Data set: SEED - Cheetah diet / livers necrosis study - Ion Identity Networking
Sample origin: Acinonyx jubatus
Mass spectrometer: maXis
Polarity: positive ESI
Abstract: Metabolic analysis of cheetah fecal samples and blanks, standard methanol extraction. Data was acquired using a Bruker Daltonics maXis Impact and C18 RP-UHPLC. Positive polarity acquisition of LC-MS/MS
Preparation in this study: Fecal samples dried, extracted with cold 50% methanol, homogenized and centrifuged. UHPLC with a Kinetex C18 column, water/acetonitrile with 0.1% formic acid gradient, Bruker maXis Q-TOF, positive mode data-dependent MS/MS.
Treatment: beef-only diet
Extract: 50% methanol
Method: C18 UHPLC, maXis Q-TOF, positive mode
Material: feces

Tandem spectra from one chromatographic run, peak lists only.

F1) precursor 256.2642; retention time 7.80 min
[88.0741, 106] [102.0916, 63] [115.9630, 45] [144.1395, 80] [256.2647, 999]

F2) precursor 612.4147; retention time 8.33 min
[285.8170, 47] [612.4145, 999]

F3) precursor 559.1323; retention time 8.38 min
[223.0666, 80] [224.0663, 61] [225.0597, 82] [227.0463, 23] [267.9990, 25] [281.0546, 39] [285.0100, 26] [286.0096, 23] [287.0083, 58] [299.0597, 45] [300.0657, 27] [301.0636, 54] [311.2913, 26] [355.0703, 57] [356.0714, 122] [357.0706, 199] [358.0693, 46] [359.0618, 22] [373.0943, 56] [556.5217, 23] [559.1306, 999]

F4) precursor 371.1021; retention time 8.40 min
[73.0466, 212] [133.0135, 56] [149.0428, 125] [167.0520, 85] [225.0424, 58] [250.9683, 88] [265.0179, 65] [266.9999, 616] [268.0007, 223] [268.9806, 236] [269.9788, 88] [281.0509, 178] [283.0314, 151] [285.0093, 999] [286.0114, 223] [287.0063, 115] [299.0626, 428] [300.0596, 170] [303.0219, 78] [324.3260, 72] [368.4244, 70] [369.4361, 56]

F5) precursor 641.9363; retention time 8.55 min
[283.2633, 217] [311.2978, 152] [312.2991, 106] [391.3058, 102] [447.2906, 80] [639.6143, 132] [641.9393, 999]

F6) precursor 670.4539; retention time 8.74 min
[283.2687, 55] [311.2959, 166] [670.4548, 999]

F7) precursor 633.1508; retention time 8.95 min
[223.0633, 82] [224.0658, 45] [225.0572, 53] [266.9988, 28] [281.0501, 27] [283.0515, 20] [285.0110, 32] [286.0082, 42] [287.0085, 59] [288.0093, 19] [299.0628, 45] [300.0663, 21] [301.0589, 35] [355.0735, 74] [356.0729, 40] [357.0684, 210] [358.0645, 27] [359.0674, 22] [361.0392, 28] [362.0213, 25] [373.0956, 36] [633.1503, 999]

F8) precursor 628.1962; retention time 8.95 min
[73.0459, 89] [149.0462, 74] [207.0339, 89] [223.0645, 559] [224.0644, 72] [225.0451, 233] [267.0018, 129] [281.0530, 139] [285.0109, 303] [286.0105, 65] [299.0616, 346] [300.0609, 100] [341.0188, 104] [355.0712, 999] [356.0725, 341] [357.0695, 195] [359.0285, 160] [360.0302, 65] [361.0282, 74] [371.1022, 236] [373.0900, 67] [429.0880, 125]

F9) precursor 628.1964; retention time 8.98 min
[73.0460, 80] [149.0443, 63] [167.0535, 74] [223.0642, 543] [224.0636, 112] [225.0445, 171] [266.9988, 140] [281.0515, 221] [285.0114, 346] [286.0121, 81] [297.0823, 69] [299.0629, 337] [300.0624, 108] [341.0173, 117] [355.0702, 999] [356.0699, 319] [357.0687, 172] [358.0672, 65] [359.0291, 206] [371.1007, 187] [372.1010, 65] [429.0916, 92]

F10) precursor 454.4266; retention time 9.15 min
[81.0691, 21] [85.1018, 63] [93.0689, 56] [97.1004, 35] [121.1015, 108] [138.1273, 819] [139.1295, 66] [166.1231, 801] [167.1263, 118] [184.1344, 662] [185.1392, 57] [268.3020, 228] [269.3047, 82] [270.3167, 999] [271.3199, 260] [272.3223, 30] [408.4221, 342] [409.4244, 117] [436.4165, 281] [437.4247, 112] [438.4241, 28]

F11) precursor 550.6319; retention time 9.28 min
[190.9024, 15] [298.3464, 28] [550.6304, 999]

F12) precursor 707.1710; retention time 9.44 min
[73.0468, 21] [149.0471, 25] [223.0630, 38] [224.0640, 21] [225.0609, 31] [281.0509, 43] [283.0472, 21] [285.0094, 32] [287.0093, 23] [299.0638, 76] [301.0610, 33] [342.0232, 21] [355.0731, 98] [356.0717, 85] [357.0691, 101] [358.0675, 25] [359.0256, 35] [361.0284, 61] [372.1022, 25] [373.1023, 26] [431.0916, 30] [707.1714, 999]

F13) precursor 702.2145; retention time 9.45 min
[149.0445, 102] [167.0554, 116] [223.0639, 339] [224.0642, 98] [225.0441, 197] [266.9998, 144] [281.0521, 224] [285.0125, 320] [297.0822, 92] [299.0623, 376] [300.0625, 95] [341.0173, 260] [355.0699, 999] [356.0721, 402] [357.0692, 241] [359.0282, 398] [360.0295, 164] [361.0280, 90] [371.1027, 209] [372.1024, 122] [373.0875, 94] [429.0869, 216]

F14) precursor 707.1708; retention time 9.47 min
[73.0465, 23] [223.0636, 56] [224.0627, 28] [225.0586, 27] [281.0514, 25] [283.0482, 18] [285.0078, 31] [286.0077, 31] [287.0107, 27] [299.0637, 43] [300.0626, 34] [301.0602, 36] [355.0700, 86] [356.0689, 54] [357.0685, 111] [358.0674, 25] [359.0276, 24] [360.0303, 30] [361.0297, 34] [373.1017, 32] [431.0812, 28] [707.1699, 999]

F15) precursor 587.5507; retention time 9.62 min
[558.0206, 100] [585.4385, 76] [586.0477, 114] [587.5529, 999]

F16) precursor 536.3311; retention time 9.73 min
[223.0612, 48] [253.0402, 456] [254.0439, 71] [271.0564, 55] [281.2932, 97] [282.2809, 999] [283.2819, 158] [299.3068, 175] [309.1082, 534] [310.1070, 124] [318.7875, 62] [327.1203, 49] [355.0723, 84] [363.1780, 50] [365.1681, 644] [366.1734, 184] [371.1055, 52] [421.2305, 110] [497.2791, 51] [499.2735, 103]

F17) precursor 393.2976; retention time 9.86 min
[134.0964, 336] [322.2525, 999] [323.2640, 582]

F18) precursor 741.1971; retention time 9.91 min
[147.0657, 141] [149.0448, 346] [167.0564, 307] [221.0838, 143] [225.0427, 260] [239.0961, 329] [281.0514, 529] [282.0517, 182] [299.0619, 999] [300.0611, 203] [301.0615, 144] [326.9651, 112] [341.0213, 269] [342.0174, 120] [344.9792, 167] [345.9772, 114] [355.0714, 211] [359.0297, 594] [360.0302, 173] [415.0381, 390] [416.0383, 117] [429.0887, 118]

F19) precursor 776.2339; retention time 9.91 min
[149.0449, 91] [223.0647, 261] [224.0644, 77] [225.0441, 84] [266.9986, 67] [281.0513, 191] [285.0117, 182] [297.0831, 108] [299.0618, 389] [300.0653, 106] [341.0196, 168] [355.0710, 999] [356.0718, 357] [357.0691, 239] [358.0702, 69] [359.0296, 260] [360.0293, 115] [361.0296, 75] [371.1016, 347] [372.1028, 113] [429.0912, 219] [430.0922, 103]

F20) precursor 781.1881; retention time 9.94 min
[223.0643, 82] [282.0535, 34] [285.0117, 64] [286.0073, 32] [299.0642, 97] [341.0196, 29] [342.0212, 32] [343.0193, 52] [355.0693, 208] [356.0698, 150] [357.0696, 114] [358.0681, 50] [359.0298, 73] [360.0265, 47] [361.0283, 55] [371.1022, 72] [372.1025, 33] [373.0989, 43] [430.0896, 43] [431.0886, 37] [432.0828, 30] [781.1886, 999]

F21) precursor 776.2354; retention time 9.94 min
[223.0643, 325] [224.0640, 87] [225.0445, 124] [266.9999, 108] [281.0536, 146] [285.0096, 250] [297.0834, 97] [299.0633, 383] [300.0610, 133] [301.0597, 86] [341.0202, 157] [355.0716, 999] [356.0704, 435] [357.0681, 308] [359.0291, 366] [360.0314, 120] [371.1003, 316] [372.1003, 144] [373.0982, 105] [429.0875, 226] [430.0897, 101] [445.1210, 101]

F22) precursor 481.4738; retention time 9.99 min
[198.1905, 94] [225.2304, 198] [226.2171, 999] [227.2198, 140] [243.2437, 57] [254.2499, 82] [281.2944, 85] [282.2809, 932] [283.2804, 195] [284.2837, 53] [299.3035, 130] [310.3164, 74] [311.3186, 80]

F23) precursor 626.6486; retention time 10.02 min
[190.8998, 86] [299.0674, 58] [353.9559, 48] [355.0697, 64] [394.9784, 40] [456.9955, 44] [476.9969, 60] [477.9971, 41] [479.0096, 47] [540.0173, 106] [541.0112, 222] [542.0089, 63] [558.0250, 55] [559.0113, 84] [560.0195, 41] [622.0205, 74] [623.0322, 975] [624.0322, 999] [625.0334, 136]

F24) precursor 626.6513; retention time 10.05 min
[190.9012, 64] [229.9789, 24] [355.0698, 39] [359.0389, 23] [374.9653, 30] [394.9734, 34] [413.9766, 29] [414.9767, 29] [416.9739, 32] [456.9969, 28] [475.9895, 28] [477.0022, 30] [477.9888, 68] [478.9943, 48] [540.0050, 37] [541.0130, 135] [542.0125, 78] [559.0349, 41] [622.0229, 41] [623.0338, 999] [624.0311, 679] [625.0414, 63]

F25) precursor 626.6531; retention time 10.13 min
[190.9058, 31] [223.0652, 55] [290.9250, 49] [355.0723, 55] [393.9734, 43] [414.9742, 58] [415.9729, 34] [456.9827, 40] [457.9943, 51] [475.9994, 46] [477.0002, 59] [477.9899, 58] [478.9955, 60] [540.0015, 48] [541.0156, 160] [542.0115, 90] [559.0170, 56] [622.0339, 82] [623.0342, 999] [624.0361, 808] [624.6125, 32] [625.0334, 115]

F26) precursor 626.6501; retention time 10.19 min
[190.9007, 77] [223.0622, 59] [274.9315, 28] [351.9617, 37] [355.0673, 53] [393.9694, 34] [394.9784, 53] [415.9644, 34] [477.0029, 33] [478.0003, 53] [478.9948, 36] [479.9869, 30] [540.0136, 36] [541.0101, 115] [542.0079, 95] [559.0210, 65] [560.0221, 40] [622.0245, 34] [623.0336, 999] [623.3779, 27] [624.0337, 648] [625.0371, 62]

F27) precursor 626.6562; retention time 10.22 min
[190.9031, 59] [292.9284, 23] [354.9553, 29] [355.0718, 54] [393.9647, 32] [414.9867, 33] [416.9690, 26] [455.9911, 24] [456.9920, 29] [476.9994, 27] [477.9925, 48] [478.9918, 114] [540.0020, 39] [541.0079, 117] [542.0132, 64] [559.0195, 71] [560.0212, 40] [622.0306, 32] [622.9462, 26] [623.0336, 999] [624.0357, 706] [625.0336, 97]

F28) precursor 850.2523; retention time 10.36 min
[223.0639, 201] [225.0459, 74] [266.9999, 69] [281.0514, 136] [285.0103, 171] [286.0107, 59] [297.0830, 100] [299.0624, 329] [300.0600, 72] [341.0190, 143] [355.0711, 999] [356.0705, 397] [357.0684, 255] [359.0304, 310] [360.0283, 64] [371.1015, 429] [372.0997, 137] [373.1003, 99] [429.0891, 307] [430.0883, 142] [431.0904, 73] [445.1183, 124]

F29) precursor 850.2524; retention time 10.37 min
[149.0442, 52] [223.0633, 188] [225.0426, 71] [266.9986, 48] [281.0518, 129] [285.0101, 101] [297.0843, 81] [299.0623, 261] [300.0656, 68] [341.0192, 135] [355.0709, 999] [356.0717, 322] [357.0696, 204] [359.0277, 275] [360.0312, 85] [371.1020, 332] [372.1024, 134] [373.0951, 61] [429.0889, 228] [430.0899, 96] [431.0875, 71] [445.1203, 112]

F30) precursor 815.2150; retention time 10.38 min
[73.0461, 75] [147.0669, 89] [149.0452, 157] [167.0541, 59] [221.0845, 226] [225.0416, 142] [239.0953, 328] [240.0957, 109] [267.0007, 76] [281.0520, 253] [282.0517, 78] [285.0079, 170] [299.0609, 450] [300.0641, 106] [301.0616, 66] [341.0168, 94] [355.0707, 999] [356.0719, 321] [357.0683, 183] [359.0303, 243] [415.0363, 123] [429.0842, 78]

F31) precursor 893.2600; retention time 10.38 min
[149.0456, 91] [221.0863, 76] [223.0637, 153] [225.0426, 75] [239.0950, 130] [281.0497, 133] [285.0109, 130] [299.0640, 269] [341.0194, 148] [342.0204, 48] [355.0708, 999] [356.0706, 281] [357.0695, 146] [359.0297, 247] [371.1016, 201] [372.1059, 67] [373.0911, 55] [429.0881, 208] [430.0910, 87] [431.0871, 60] [445.1214, 68] [446.1189, 49]

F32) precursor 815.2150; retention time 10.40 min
[149.0452, 225] [167.0568, 190] [207.0318, 128] [221.0845, 312] [222.0858, 82] [225.0449, 142] [239.0955, 280] [240.0959, 100] [267.0007, 107] [281.0505, 220] [285.0088, 251] [299.0629, 563] [300.0578, 126] [341.0165, 148] [344.9793, 95] [355.0706, 999] [356.0716, 364] [357.0679, 196] [359.0285, 292] [400.9850, 119] [415.0355, 193] [416.0369, 87]

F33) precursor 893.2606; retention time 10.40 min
[149.0450, 152] [167.0547, 120] [223.0646, 224] [224.0686, 95] [225.0429, 120] [239.0952, 127] [267.0015, 103] [281.0499, 227] [285.0113, 103] [299.0645, 278] [341.0197, 207] [355.0707, 999] [356.0713, 276] [357.0673, 164] [359.0316, 386] [360.0350, 93] [361.0263, 88] [371.1025, 227] [372.1042, 132] [415.0407, 125] [429.0849, 167] [430.0911, 150]

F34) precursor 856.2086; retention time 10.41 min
[149.0465, 114] [190.9012, 191] [223.0602, 137] [285.0077, 120] [297.0757, 124] [299.0609, 225] [300.0663, 142] [301.0611, 203] [341.0251, 117] [343.0121, 135] [355.0706, 478] [356.0736, 408] [357.0699, 503] [358.0674, 233] [359.0355, 138] [361.0275, 154] [371.1064, 138] [372.0997, 206] [373.0931, 166] [430.0874, 144] [431.0848, 227] [856.2114, 999]

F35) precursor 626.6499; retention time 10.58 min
[190.9032, 39] [267.9368, 33] [268.9909, 31] [285.0156, 36] [287.9489, 37] [289.9463, 37] [355.0694, 35] [393.9703, 63] [394.9681, 32] [415.9720, 43] [457.0009, 41] [457.9936, 42] [477.9932, 56] [479.0051, 53] [540.0048, 43] [541.0092, 276] [542.0168, 62] [559.0211, 48] [622.0258, 80] [623.0321, 999] [624.0339, 727] [625.0396, 80]

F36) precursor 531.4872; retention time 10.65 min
[318.7955, 132] [334.8054, 41] [336.8045, 128] [361.7879, 50] [363.1747, 48] [363.7913, 104] [379.7962, 37] [381.7996, 76] [406.7939, 46] [408.7911, 69] [426.7968, 90] [453.7785, 117] [529.2756, 49] [529.4097, 37] [531.4880, 999]

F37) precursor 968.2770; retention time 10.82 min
[149.0451, 94] [221.0836, 77] [223.0654, 158] [239.0937, 145] [281.0515, 165] [285.0109, 93] [299.0637, 228] [300.0636, 64] [341.0235, 119] [342.0234, 103] [355.0713, 999] [356.0709, 328] [357.0675, 110] [359.0299, 347] [371.0999, 318] [372.1023, 150] [373.0895, 76] [415.0365, 97] [429.0888, 590] [430.0923, 329] [431.0894, 160] [445.1203, 98]

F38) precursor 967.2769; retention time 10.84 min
[221.0853, 117] [223.0645, 156] [225.0419, 89] [239.0957, 113] [281.0486, 164] [285.0092, 108] [299.0617, 281] [300.0626, 96] [341.0188, 129] [355.0701, 999] [356.0704, 390] [357.0707, 235] [359.0281, 353] [360.0282, 149] [361.0268, 109] [371.0999, 416] [372.1016, 127] [429.0904, 518] [430.0908, 235] [431.0852, 132] [445.1190, 139] [503.1033, 85]

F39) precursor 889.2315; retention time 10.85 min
[149.0452, 357] [150.0457, 97] [167.0565, 159] [221.0843, 374] [225.0429, 244] [239.0966, 347] [240.0934, 131] [281.0527, 296] [285.0077, 209] [299.0618, 412] [300.0626, 93] [301.0629, 97] [341.0194, 214] [342.0168, 148] [355.0699, 999] [356.0714, 366] [357.0665, 147] [359.0297, 617] [360.0285, 158] [400.9936, 111] [429.0886, 546] [430.0909, 264]

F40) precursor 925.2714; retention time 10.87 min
[223.0632, 115] [225.0438, 80] [281.0524, 139] [285.0097, 147] [299.0624, 267] [300.0624, 77] [341.0189, 143] [355.0697, 999] [356.0692, 328] [357.0692, 230] [359.0290, 385] [360.0271, 98] [361.0238, 80] [371.1034, 425] [372.1032, 194] [373.0950, 103] [429.0912, 388] [430.0879, 112] [431.0884, 67] [445.1199, 154] [446.1217, 74] [921.9958, 85]

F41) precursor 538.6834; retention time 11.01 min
[207.0396, 64] [223.0661, 81] [280.8632, 69] [281.2920, 152] [282.2806, 999] [283.2839, 291] [285.0091, 112] [299.0603, 80] [299.3051, 266] [300.3049, 87] [318.7922, 189] [336.8047, 187] [337.8029, 60] [355.0718, 66] [363.7883, 163] [381.8070, 88] [397.7950, 100] [408.7875, 196] [409.7835, 67] [426.7975, 207] [453.7862, 122] [471.7993, 78]

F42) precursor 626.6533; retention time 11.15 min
[140.0686, 40] [190.9015, 82] [191.9015, 34] [223.0640, 36] [289.9384, 49] [333.9538, 35] [355.0739, 59] [356.0738, 45] [394.9704, 42] [477.9896, 55] [480.0026, 43] [541.0104, 114] [542.0111, 141] [559.0239, 52] [622.0287, 39] [623.0314, 999] [624.0342, 637] [625.0482, 45]

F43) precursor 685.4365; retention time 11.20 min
[190.9019, 6] [685.4366, 999]

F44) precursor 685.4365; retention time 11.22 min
[685.4373, 999]

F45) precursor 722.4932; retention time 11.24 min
[439.2056, 95] [440.2114, 30] [495.2681, 357] [496.2736, 109] [551.3286, 435] [552.3342, 136] [607.3905, 376] [608.3973, 148] [609.4005, 44] [663.4553, 234] [664.4572, 139] [665.4574, 32] [685.4368, 999] [686.4396, 265]

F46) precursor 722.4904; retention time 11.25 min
[439.2042, 76] [440.2122, 20] [495.2697, 322] [496.2679, 116] [497.2837, 25] [551.3271, 355] [552.3348, 142] [553.3329, 26] [607.3934, 348] [608.3952, 161] [663.4561, 270] [664.4606, 119] [665.4592, 37] [685.4371, 999] [686.4395, 291] [687.4453, 20] [703.4322, 21]

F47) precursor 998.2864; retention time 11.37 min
[223.0643, 207] [281.0491, 102] [282.0536, 60] [286.0119, 80] [297.0831, 115] [299.0606, 330] [341.0185, 115] [342.0169, 66] [355.0722, 999] [356.0696, 216] [357.0669, 232] [359.0299, 318] [360.0272, 138] [361.0296, 80] [371.1004, 492] [372.1026, 189] [373.1022, 134] [429.0878, 354] [430.0905, 161] [431.0883, 110] [445.1193, 156] [503.1110, 101]

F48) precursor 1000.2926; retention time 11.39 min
[73.0450, 84] [223.0657, 136] [281.0533, 121] [285.0110, 88] [299.0605, 215] [300.0591, 91] [341.0170, 160] [355.0707, 999] [356.0685, 212] [357.0698, 172] [359.0288, 305] [360.0257, 102] [361.0291, 112] [371.1036, 339] [372.0985, 121] [373.0927, 109] [429.0894, 316] [430.0895, 179] [431.0905, 85] [445.1193, 208] [446.1208, 120] [503.1063, 101]

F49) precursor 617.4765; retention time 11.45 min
[223.0632, 58] [225.0442, 60] [309.9519, 35] [331.9498, 99] [351.9595, 72] [391.9798, 51] [393.9715, 192] [411.9839, 49] [413.9753, 49] [415.9780, 41] [455.9831, 138] [457.9753, 41] [475.9966, 90] [477.9897, 178] [540.0078, 542] [541.0153, 54] [558.0186, 225] [559.5173, 999] [560.5209, 471] [561.5207, 83] [615.4979, 39] [615.5811, 121]

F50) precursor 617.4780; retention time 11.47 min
[168.0056, 56] [274.9351, 47] [289.9460, 67] [290.9278, 41] [291.9409, 79] [329.9607, 43] [331.9512, 57] [351.9572, 65] [393.9690, 125] [394.9845, 41] [413.9811, 136] [415.9648, 96] [455.9875, 169] [475.9908, 130] [477.9897, 247] [540.0070, 661] [558.0135, 223] [559.1356, 55] [559.5184, 999] [560.5212, 424] [561.5231, 101] [615.5880, 47]

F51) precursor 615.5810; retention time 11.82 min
[615.4504, 7] [615.4951, 18] [615.5804, 999]

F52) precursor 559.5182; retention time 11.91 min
[158.9630, 65] [559.5168, 999]

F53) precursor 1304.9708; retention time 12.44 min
[230.8892, 82] [622.0240, 55] [683.9534, 279] [685.9479, 78] [701.9618, 999] [702.9669, 219] [703.9609, 507] [704.9568, 61] [705.9678, 47] [711.9548, 180] [712.9540, 52] [713.9651, 90] [1304.9803, 217]

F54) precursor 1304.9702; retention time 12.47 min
[622.0078, 59] [683.9593, 144] [684.9651, 55] [685.9543, 141] [701.9620, 999] [702.9623, 187] [703.9679, 388] [704.9617, 84] [711.9551, 134] [713.9579, 79] [1304.9727, 244]
